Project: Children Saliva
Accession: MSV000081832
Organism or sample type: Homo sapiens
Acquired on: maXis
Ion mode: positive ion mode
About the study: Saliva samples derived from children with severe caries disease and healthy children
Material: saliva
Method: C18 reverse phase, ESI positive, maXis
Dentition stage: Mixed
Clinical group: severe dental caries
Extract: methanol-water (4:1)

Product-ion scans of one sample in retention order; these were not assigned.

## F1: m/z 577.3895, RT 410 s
164.9832  39 | 174.9561  39 | 224.9878  77 | 225.9869  81 | 226.9867  47 | 238.9970  30 | 243.0004  45 | 253.9933  53 | 254.9570  46 | 254.9910  35 | 256.9791  40 | 261.0244  41 | 277.8246  39 | 301.1407  35 | 307.7212  35 | 309.2582  37 | 310.0793  31 | 312.0245  37 | 327.0874  36 | 328.0800  33 | 343.0641  45 | 382.0721  50 | 393.1710  76 | 407.1942  51 | 410.1709  34 | 412.1885  38 | 419.3155  51 | 422.3275  34 | 428.3042  33 | 457.8734  40 | 461.1617  47 | 487.2738  36 | 532.7626  38 | 536.3890  34 | 575.4038  100 | 577.3867  90

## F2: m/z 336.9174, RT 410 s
83.0750  8 | 114.0903  5 | 119.0831  10 | 139.1408  6 | 163.1484  6 | 172.9559  100 | 174.9520  99 | 177.1715  7 | 211.2019  9 | 235.2023  8 | 263.2372  8 | 295.1956  7 | 296.0186  5 | 312.0107  3 | 315.6654  12 | 319.2899  6 | 320.3061  10 | 321.2188  7 | 335.2439  4

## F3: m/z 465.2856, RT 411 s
95.0819  15 | 102.9851  11 | 104.9811  8 | 120.9966  82 | 127.0194  10 | 139.0078  12 | 184.0739  20 | 186.9915  12 | 193.0159  100 | 194.0821  10 | 196.0538  11 | 199.0334  9 | 208.0487  9 | 211.0303  33 | 217.9552  9 | 223.1370  13 | 230.0973  9 | 261.1217  8 | 275.2029  11 | 283.1747  10 | 295.2105  11 | 321.2330  9 | 361.2096  24 | 379.2135  98 | 380.2181  14 | 381.2086  11 | 386.2874  11 | 394.0839  11 | 402.3763  12 | 440.8446  9 | 442.1660  10 | 447.2733  18 | 448.2752  16 | 449.2848  10 | 463.3097  9 | 463.3586  8

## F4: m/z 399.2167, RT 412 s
95.0844  1 | 105.0038  1 | 114.9525  1 | 135.1158  1 | 144.9564  1 | 158.9420  1 | 159.0008  1 | 173.0286  1 | 184.0723  7 | 184.1355  1 | 186.9649  1 | 190.9604  1 | 227.1305  1 | 229.0880  1 | 229.1276  1 | 240.0932  1 | 265.2756  1 | 267.2095  1 | 311.1664  1 | 319.2626  1 | 322.1367  1 | 332.1497  1 | 335.2053  1 | 336.2273  1 | 351.2836  1 | 357.0052  1 | 357.2128  1 | 377.9992  1 | 379.2966  1 | 383.2336  1 | 390.0182  2 | 397.1914  2 | 397.2438  1 | 397.2818  1 | 397.3131  1 | 399.2172  100

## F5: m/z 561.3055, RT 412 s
128.0766  4 | 165.1567  1 | 173.0779  2 | 183.1025  3 | 197.0834  2 | 236.8338  1 | 236.9046  2 | 255.1311  2 | 256.1314  1 | 259.0581  2 | 263.2076  2 | 264.2425  2 | 301.1366  4 | 302.1411  2 | 302.2451  3 | 303.0286  3 | 304.2421  2 | 305.2429  4 | 306.2354  2 | 317.1595  2 | 368.2025  2 | 401.1936  8 | 412.2193  2 | 414.2368  2 | 423.0764  2 | 460.7322  2 | 465.3271  2 | 471.4021  2 | 518.3104  2 | 526.0302  2 | 527.2794  3 | 540.1783  3 | 545.3757  2 | 559.3055  3 | 559.3907  3 | 561.3066  100

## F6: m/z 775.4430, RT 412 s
184.0682  11 | 185.0755  4 | 239.0060  4 | 250.1366  7 | 252.0266  4 | 282.2787  5 | 317.1550  4 | 332.0858  6 | 337.2811  5 | 341.2990  3 | 377.2328  4 | 399.2162  100 | 399.3008  10 | 400.2179  30 | 401.2270  6 | 469.9686  4 | 474.2170  4 | 501.0195  4 | 509.2949  4 | 513.7514  4 | 515.0206  3 | 516.5151  5 | 523.6082  4 | 542.9664  4 | 543.2596  3 | 556.2334  3 | 620.8997  5 | 632.6239  3 | 649.4306  5 | 677.3627  4 | 693.9979  5 | 733.2961  6 | 736.0652  4 | 750.5369  4 | 752.2369  4 | 771.6765  5

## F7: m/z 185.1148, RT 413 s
99.9716  13 | 117.9726  35 | 118.9396  17 | 121.1000  15 | 123.9965  16 | 126.9677  13 | 131.9752  51 | 139.9921  17 | 143.9143  24 | 143.9604  26 | 145.1092  19 | 145.9401  26 | 153.9566  31 | 155.0182  15 | 157.9841  19 | 161.9446  16 | 162.9300  16 | 162.9519  23 | 163.1147  17 | 181.9507  23 | 185.1151  100

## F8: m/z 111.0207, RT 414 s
87.0018  100 | 92.9173  79 | 98.9582  71 | 111.0176  98

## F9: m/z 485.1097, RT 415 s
120.0613  22 | 169.9913  25 | 181.0001  13 | 184.0738  22 | 185.0782  18 | 190.0296  16 | 196.1408  20 | 202.0014  25 | 220.9462  16 | 224.0988  13 | 226.1076  48 | 228.1130  22 | 239.1140  22 | 243.0647  28 | 246.0933  22 | 299.0637  15 | 319.0808  21 | 323.2433  13 | 349.2673  14 | 355.1227  16 | 361.1845  20 | 369.1791  19 | 380.2239  21 | 388.9806  15 | 389.0563  16 | 398.7772  15 | 416.3886  18 | 423.3465  17 | 444.2283  16 | 450.2072  14 | 456.3366  15 | 467.1258  17 | 467.4016  15 | 468.1988  21 | 469.3118  17 | 485.1073  100

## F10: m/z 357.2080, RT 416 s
100.0747  19 | 105.0692  6 | 109.0618  6 | 118.0776  6 | 143.0452  6 | 160.1183  3 | 172.1237  6 | 173.0635  5 | 177.1737  7 | 189.1631  5 | 192.0605  9 | 195.0786  5 | 207.1189  4 | 217.0349  6 | 253.1949  3 | 267.1699  6 | 274.9937  5 | 280.2606  3 | 287.1731  5 | 291.1954  5 | 301.0586  4 | 314.2069  4 | 315.2948  3 | 331.2955  13 | 332.2174  21 | 333.0544  1 | 335.3092  3 | 340.3220  6 | 355.0979  6 | 355.1941  4 | 355.2332  14 | 355.2785  14 | 355.3095  9 | 355.3397  9 | 357.2081  100

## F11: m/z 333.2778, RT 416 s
123.1196  9 | 149.0293  44 | 158.0220  7 | 161.1316  8 | 164.8742  5 | 167.0359  14 | 167.1390  1 | 195.0993  7 | 199.0636  12 | 207.1004  6 | 212.2019  14 | 233.1887  9 | 236.0806  4 | 241.1340  7 | 271.2005  2 | 286.8592  8 | 293.1898  4 | 294.1964  8 | 295.7975  3 | 297.2462  6 | 312.6763  7 | 317.3135  9 | 328.2335  5 | 333.2761  100

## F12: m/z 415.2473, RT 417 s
111.0654  3 | 137.1306  4 | 155.0871  4 | 163.0767  3 | 166.1657  5 | 184.0706  14 | 193.1994  6 | 196.9261  3 | 231.1692  7 | 239.0815  5 | 239.1149  4 | 239.2438  5 | 249.0496  4 | 262.2625  5 | 264.2632  4 | 267.2718  4 | 281.1348  6 | 287.0493  3 | 291.7853  4 | 297.0340  4 | 305.0388  3 | 308.1937  3 | 330.2467  4 | 341.3760  3 | 354.7615  3 | 357.2135  6 | 358.1985  4 | 371.2932  6 | 374.2033  3 | 374.8757  3 | 379.3226  4 | 406.3510  5 | 413.2561  5 | 413.2937  5 | 413.3245  3 | 415.2459  100

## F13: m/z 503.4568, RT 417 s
123.1179  33 | 151.1469  9 | 179.1057  9 | 182.1155  8 | 184.0741  7 | 210.1492  6 | 227.1206  7 | 239.8523  12 | 272.0536  7 | 279.2000  8 | 292.8556  7 | 295.9706  7 | 299.2333  6 | 301.2889  5 | 322.9711  6 | 344.9116  8 | 347.2928  8 | 353.0720  7 | 360.3722  5 | 366.3546  5 | 381.1244  7 | 423.9452  7 | 427.2087  7 | 430.3658  43 | 431.3964  6 | 438.2210  6 | 467.3737  7 | 471.3640  5 | 483.1623  10 | 487.1280  7 | 498.0869  6 | 501.1005  7 | 501.2771  16 | 501.4416  20 | 501.7348  7 | 503.4544  100

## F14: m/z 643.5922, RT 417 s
121.0135  7 | 171.0140  22 | 200.9787  10 | 228.9488  9 | 245.9273  9 | 260.9835  8 | 281.1140  13 | 283.0161  10 | 305.2530  9 | 307.2542  7 | 357.1833  7 | 358.2140  13 | 358.9449  7 | 359.1347  13 | 365.2045  6 | 367.3158  10 | 369.1602  11 | 370.9522  8 | 373.2930  13 | 374.3010  8 | 387.7943  10 | 389.2908  8 | 391.3108  16 | 392.3189  6 | 407.3215  7 | 437.1916  9 | 457.2355  7 | 582.3193  10 | 582.6377  8 | 601.4964  6 | 625.5618  8 | 640.3005  6 | 641.3907  8 | 641.4691  6 | 641.6937  7 | 643.5891  100

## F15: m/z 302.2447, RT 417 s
105.0673  43 | 123.1188  100 | 149.1386  22 | 153.9406  35 | 173.1314  55 | 176.9274  22 | 179.1000  31 | 195.0981  32 | 195.1365  42 | 201.1649  24 | 202.9330  32 | 202.9982  45 | 203.0824  39 | 239.8893  38 | 242.2431  26 | 248.2050  32 | 257.2397  48 | 263.0135  26 | 280.0477  11 | 283.2640  82 | 285.2199  30 | 287.1797  33

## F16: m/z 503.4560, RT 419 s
121.1031  8 | 123.1208  13 | 143.0116  7 | 148.0724  4 | 167.0433  6 | 169.1986  8 | 191.9852  6 | 220.9628  6 | 221.1465  7 | 257.1170  7 | 263.1150  5 | 263.2716  8 | 269.1318  5 | 271.0759  8 | 292.9906  5 | 303.0976  4 | 348.8268  5 | 379.8569  5 | 416.9658  6 | 419.7639  6 | 428.3575  5 | 430.3708  20 | 431.3653  8 | 432.1827  5 | 432.3640  4 | 440.1512  5 | 443.1744  8 | 479.2250  5 | 484.1885  4 | 485.3344  10 | 486.2309  4 | 499.4026  5 | 501.2854  10 | 501.3810  9 | 501.8401  6 | 503.4570  100

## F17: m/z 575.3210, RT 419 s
203.1041  7 | 203.1310  5 | 217.1547  6 | 219.1381  7 | 224.9924  19 | 226.1124  7 | 238.9486  5 | 238.9966  8 | 245.9568  8 | 252.9909  6 | 269.1510  9 | 270.9916  5 | 274.0800  8 | 277.2051  7 | 301.1476  6 | 304.2291  5 | 310.0532  6 | 323.1024  7 | 332.1874  6 | 333.0855  6 | 338.0624  9 | 354.2109  5 | 407.1296  13 | 410.1812  6 | 411.1340  5 | 481.3286  5 | 509.2971  15 | 513.9698  6 | 523.7297  6 | 524.9766  5 | 526.9877  6 | 534.9973  9 | 544.3604  9 | 555.3980  5 | 573.5598  5 | 575.3213  100

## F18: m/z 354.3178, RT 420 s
98.0463  12 | 100.0629  17 | 113.0790  11 | 117.0733  14 | 126.8566  12 | 131.0690  10 | 147.0805  11 | 153.1614  19 | 158.9571  11 | 188.9597  8 | 204.1693  14 | 209.1492  13 | 211.1661  8 | 223.1693  10 | 227.1015  8 | 251.2163  3 | 257.2162  5 | 285.2431  14 | 293.2567  9 | 295.2865  8 | 301.2885  8 | 313.2893  33 | 315.1556  10 | 317.1367  16 | 317.9509  5 | 331.2458  9 | 331.3029  100 | 332.3093  30 | 335.2938  47 | 337.3049  12 | 348.9157  5 | 349.1049  10 | 349.3097  15 | 350.3260  11 | 352.3253  89 | 354.3137  97

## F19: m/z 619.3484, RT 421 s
177.0928  1 | 184.0779  1 | 195.0938  1 | 241.1399  12 | 242.1404  1 | 243.1523  1 | 257.1363  1 | 262.0183  1 | 285.1936  1 | 287.8123  1 | 287.9424  1 | 313.1641  4 | 314.1593  1 | 316.2162  1 | 317.0327  1 | 329.9589  1 | 337.9466  1 | 338.2985  1 | 385.2039  1 | 401.1973  1 | 413.9755  1 | 427.8535  1 | 433.2312  1 | 449.8861  1 | 451.1588  3 | 453.1700  1 | 487.3224  1 | 520.2115  1 | 522.1727  1 | 536.3719  1 | 563.3710  1 | 580.3770  1 | 598.9843  1 | 616.2408  1 | 616.3986  1 | 619.3478  100

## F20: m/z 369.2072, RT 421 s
119.0834  4 | 154.9930  2 | 184.0740  4 | 221.2306  3 | 228.1184  3 | 254.0484  4 | 275.0568  6 | 285.0578  3 | 297.2331  7 | 309.2169  2 | 309.2741  4 | 311.2771  2 | 313.1806  9 | 313.2295  3 | 314.1797  9 | 315.1893  4 | 325.2371  1 | 327.2280  4 | 367.2281  8 | 367.2549  5 | 367.3102  4 | 369.2077  100

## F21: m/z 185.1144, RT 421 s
101.9629  10 | 114.9742  18 | 116.9708  15 | 126.9684  13 | 127.9751  10 | 140.9972  15 | 143.9615  27 | 145.1024  24 | 146.9629  15 | 153.9656  25 | 161.9684  49 | 163.1129  22 | 163.9451  13 | 172.0435  18 | 179.0021  18 | 181.1763  18 | 181.2142  5 | 185.1133  100

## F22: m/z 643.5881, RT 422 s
121.0114  25 | 133.0842  12 | 152.9981  12 | 158.0567  11 | 165.0941  10 | 173.0172  15 | 189.1355  11 | 215.0709  8 | 224.0977  10 | 251.1978  10 | 271.9914  10 | 278.2289  8 | 283.1434  7 | 284.9430  11 | 295.1624  9 | 312.1143  11 | 325.2743  12 | 359.2165  10 | 367.1787  11 | 387.2474  7 | 391.3193  18 | 392.3067  23 | 393.3192  12 | 398.2917  10 | 402.7452  7 | 467.3497  10 | 477.0373  10 | 481.1596  13 | 557.2267  10 | 599.4251  12 | 601.5027  8 | 604.4802  12 | 606.2715  7 | 622.4825  8 | 641.3522  15 | 643.5847  100

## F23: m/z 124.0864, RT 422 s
115.9635  8 | 124.0858  100

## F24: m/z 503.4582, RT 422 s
111.0422  10 | 123.1288  11 | 124.1194  7 | 127.0047  9 | 185.1238  11 | 187.0952  6 | 195.0022  8 | 206.9160  12 | 206.9879  9 | 223.0037  11 | 231.0953  13 | 248.9262  10 | 297.2419  11 | 302.0787  7 | 307.2748  12 | 313.1959  9 | 317.2777  6 | 341.2160  7 | 341.9948  10 | 370.1043  9 | 371.2536  9 | 374.2234  6 | 381.1699  9 | 406.1578  10 | 407.1207  13 | 430.3711  19 | 443.2365  7 | 448.3192  7 | 457.2142  7 | 463.1580  7 | 481.2021  8 | 486.2098  7 | 501.1859  6 | 501.3607  16 | 501.4401  16 | 503.4550  100

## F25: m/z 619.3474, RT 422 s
114.0639  1 | 137.0538  1 | 207.1060  1 | 228.1276  1 | 229.1394  1 | 241.1406  14 | 241.1775  1 | 242.1425  3 | 243.1532  1 | 256.2679  1 | 268.8698  1 | 291.1844  1 | 303.1519  1 | 307.2566  1 | 311.9474  1 | 313.1607  4 | 314.1772  1 | 317.2009  1 | 331.9696  1 | 337.2700  1 | 349.1762  1 | 349.8323  1 | 365.2916  1 | 371.2718  1 | 391.9736  1 | 393.9792  1 | 413.9941  1 | 451.1569  2 | 464.7153  1 | 478.9913  1 | 539.9980  1 | 558.0206  1 | 561.2941  1 | 598.4379  1 | 616.4167  1 | 619.3469  100

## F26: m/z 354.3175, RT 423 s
99.0615  29 | 100.0752  19 | 101.0755  6 | 113.0925  13 | 139.1444  15 | 145.0482  10 | 145.1065  12 | 150.9885  9 | 154.1219  11 | 163.1503  12 | 166.1292  15 | 167.1272  17 | 177.1671  13 | 187.1529  14 | 195.1321  10 | 195.1751  16 | 196.1750  13 | 242.1353  17 | 255.2114  9 | 286.0300  13 | 294.2735  13 | 310.1315  8 | 314.3047  14 | 316.2710  4 | 328.3116  3 | 331.3003  100 | 331.3468  11 | 332.3078  27 | 335.2998  16 | 336.2799  16 | 337.2177  2 | 339.1572  6 | 341.1577  4 | 349.3022  6 | 354.3178  58

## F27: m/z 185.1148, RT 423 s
99.9677  10 | 114.9624  15 | 117.9835  7 | 127.9726  13 | 128.9476  14 | 129.9642  4 | 143.9063  11 | 143.9523  12 | 144.9156  8 | 145.9299  16 | 161.9723  27 | 162.0014  15 | 163.1171  72 | 164.9199  5 | 179.9761  20 | 181.8536  2 | 185.1134  100

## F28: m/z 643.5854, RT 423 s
104.9806  11 | 121.0163  34 | 137.0046  8 | 153.0040  7 | 165.0685  10 | 171.0133  15 | 195.0364  10 | 249.0641  15 | 275.0811  8 | 275.9236  7 | 305.2438  7 | 306.1287  9 | 325.0100  7 | 334.1218  7 | 334.9893  8 | 343.1998  18 | 351.1389  7 | 367.1891  8 | 373.2977  12 | 386.2953  9 | 390.1244  60 | 390.2859  10 | 391.1316  17 | 391.3064  29 | 392.3042  8 | 402.1940  8 | 434.3693  7 | 435.4997  10 | 438.1964  9 | 512.8714  14 | 576.9829  10 | 602.4946  7 | 615.8301  9 | 622.4710  7 | 625.5792  7 | 643.5881  100

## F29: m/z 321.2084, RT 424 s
102.9603  7 | 102.9877  54 | 107.0678  8 | 120.9951  18 | 122.0012  22 | 122.9788  6 | 127.1082  9 | 135.0119  100 | 153.0255  13 | 154.0169  9 | 167.1756  9 | 256.2690  6 | 277.1737  9 | 279.0657  9 | 299.8640  3 | 319.0582  8 | 321.2093  7

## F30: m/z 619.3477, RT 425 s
169.0247  39 | 214.9760  51 | 228.1242  100 | 229.1098  48 | 229.9212  62 | 243.9431  42 | 254.9261  35 | 256.2637  37 | 259.1100  34 | 274.9913  38 | 280.9481  57 | 288.9393  59 | 289.9460  34 | 293.1765  41 | 296.9146  38 | 297.2421  47 | 305.2566  40 | 310.9410  41 | 349.9491  44 | 360.0514  35 | 374.2711  45 | 377.7261  42 | 389.1322  39 | 393.9754  49 | 458.1126  46 | 475.9930  62 | 492.1421  35 | 496.1173  46 | 540.0090  44 | 543.3732  41 | 558.0071  39 | 577.3290  36 | 586.3770  51 | 604.3309  40 | 617.3235  67 | 617.6217  36

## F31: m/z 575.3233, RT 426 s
103.0750  49 | 185.1015  31 | 215.1455  37 | 224.9876  100 | 228.9387  23 | 238.9605  47 | 239.0006  75 | 240.9829  27 | 247.0390  23 | 249.2523  34 | 250.0024  24 | 256.9879  23 | 264.0552  24 | 267.0115  44 | 273.9769  33 | 277.1844  25 | 293.2495  26 | 295.1913  23 | 301.9193  24 | 309.0826  66 | 309.2473  29 | 320.2279  26 | 323.0984  32 | 327.0897  67 | 328.0887  23 | 393.1688  54 | 400.3362  27 | 407.1941  27 | 493.2837  23 | 495.2930  26 | 509.2967  73 | 533.3223  35 | 534.8726  37 | 573.4139  37 | 573.4602  28 | 575.3210  93

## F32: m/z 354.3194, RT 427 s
80.9486  9 | 81.0688  13 | 99.0720  14 | 109.1107  9 | 129.0743  18 | 189.0040  11 | 213.0193  14 | 224.2080  14 | 239.0539  11 | 243.2095  19 | 250.1923  12 | 253.2908  9 | 255.2299  14 | 275.2675  13 | 293.1637  13 | 295.2878  11 | 299.1097  15 | 313.2986  28 | 314.2571  4 | 314.7420  8 | 315.1888  13 | 325.1049  13 | 331.3055  100 | 332.3017  34 | 332.3698  4 | 335.3004  10 | 336.7574  4 | 338.3358  41 | 352.2061  14 | 354.3182  45

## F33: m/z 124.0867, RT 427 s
102.0124  9 | 124.0878  100

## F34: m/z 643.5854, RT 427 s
121.0128  6 | 137.0077  6 | 153.0079  6 | 154.0015  7 | 210.9940  6 | 214.0263  4 | 250.1824  5 | 262.9810  4 | 267.1475  5 | 281.1710  5 | 284.8769  7 | 294.1006  4 | 296.0779  5 | 323.2678  4 | 370.9057  4 | 373.2975  10 | 389.3421  5 | 390.2087  5 | 391.3053  19 | 393.3051  3 | 455.2591  4 | 482.1571  4 | 528.3505  3 | 542.3770  4 | 561.1572  5 | 591.7976  4 | 598.7025  5 | 603.4829  4 | 623.2544  5 | 625.5046  5 | 625.5707  3 | 626.5453  4 | 627.5629  4 | 637.3400  6 | 641.4678  5 | 643.5863  100

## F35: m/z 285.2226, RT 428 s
96.0888  27 | 111.1185  18 | 113.0724  22 | 133.1033  29 | 143.0775  23 | 143.1444  17 | 152.0537  29 | 156.0870  22 | 169.0962  21 | 173.0904  22 | 173.1767  18 | 175.1215  28 | 181.1030  21 | 183.1201  22 | 185.1297  17 | 197.1292  93 | 200.1509  28 | 203.1474  16 | 207.2112  21 | 208.0171  12 | 210.8766  17 | 226.2275  26 | 229.1984  17 | 231.2035  22 | 241.2180  20 | 242.8888  23 | 243.1799  29 | 243.2358  100 | 244.1723  14 | 244.2311  23 | 249.2547  16 | 265.1626  33 | 267.2705  65 | 268.2171  31 | 271.1592  18 | 283.2630  26

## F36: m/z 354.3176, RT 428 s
75.0171  16 | 97.0972  7 | 103.0354  12 | 127.0976  26 | 130.1211  6 | 155.1869  21 | 169.0175  19 | 179.1832  26 | 193.1547  15 | 213.0391  3 | 219.2171  16 | 229.1974  20 | 249.0677  17 | 256.0117  15 | 258.0461  21 | 264.2760  15 | 281.2445  14 | 314.0729  14 | 329.0108  13 | 331.3067  40 | 331.8177  12 | 332.2011  16 | 332.3156  14 | 333.3213  13 | 335.2650  10 | 337.3060  19 | 349.3018  25 | 352.3159  14 | 354.3156  100

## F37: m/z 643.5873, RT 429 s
121.0074  10 | 135.0325  10 | 137.0057  7 | 137.0253  6 | 150.0631  7 | 153.0158  8 | 171.0143  14 | 221.0932  5 | 240.1438  5 | 251.8120  5 | 301.8745  5 | 305.2380  6 | 319.2161  6 | 353.2718  7 | 360.1828  4 | 364.1799  5 | 369.2975  6 | 373.2243  8 | 380.9909  6 | 391.3102  38 | 392.3064  6 | 394.3067  4 | 397.2918  8 | 404.1732  9 | 408.7591  6 | 415.3213  5 | 417.3094  4 | 449.0853  4 | 511.4237  5 | 513.9247  5 | 518.9205  6 | 557.3322  5 | 602.4791  10 | 625.5620  6 | 641.3389  6 | 643.5904  100

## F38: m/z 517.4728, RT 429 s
89.0511  6 | 95.0842  5 | 110.0576  5 | 123.1143  9 | 195.0668  5 | 195.1009  6 | 196.0934  8 | 232.1319  5 | 254.9532  6 | 266.2103  6 | 277.2881  6 | 286.2473  7 | 293.1762  5 | 331.2904  6 | 362.3145  6 | 368.1223  3 | 377.3140  2 | 378.3302  6 | 379.3183  7 | 408.7768  4 | 417.3714  7 | 422.9569  3 | 426.3925  4 | 438.7961  9 | 443.3730  7 | 444.3880  26 | 445.4007  5 | 446.4041  7 | 451.9356  6 | 457.3313  5 | 475.0619  7 | 515.3023  6 | 515.3561  4 | 515.4653  48 | 517.4725  100

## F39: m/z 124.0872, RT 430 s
97.0754  17 | 116.9648  14 | 124.0883  100

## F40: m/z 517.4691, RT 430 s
109.1000  9 | 123.1125  12 | 164.0688  7 | 165.0743  8 | 169.8976  8 | 172.1219  9 | 180.1008  8 | 182.1120  11 | 195.0968  5 | 239.2208  5 | 329.0193  6 | 333.3076  6 | 336.2783  5 | 351.1423  6 | 357.2854  5 | 358.9384  5 | 363.0664  8 | 373.2610  7 | 376.3140  15 | 378.3525  6 | 379.3413  5 | 406.2678  9 | 431.2384  5 | 439.3789  7 | 442.3685  30 | 443.3717  13 | 444.3850  16 | 445.3767  7 | 446.3972  8 | 479.1835  5 | 506.3594  10 | 514.3260  7 | 514.4579  9 | 515.4558  57 | 515.5104  5 | 517.4708  100
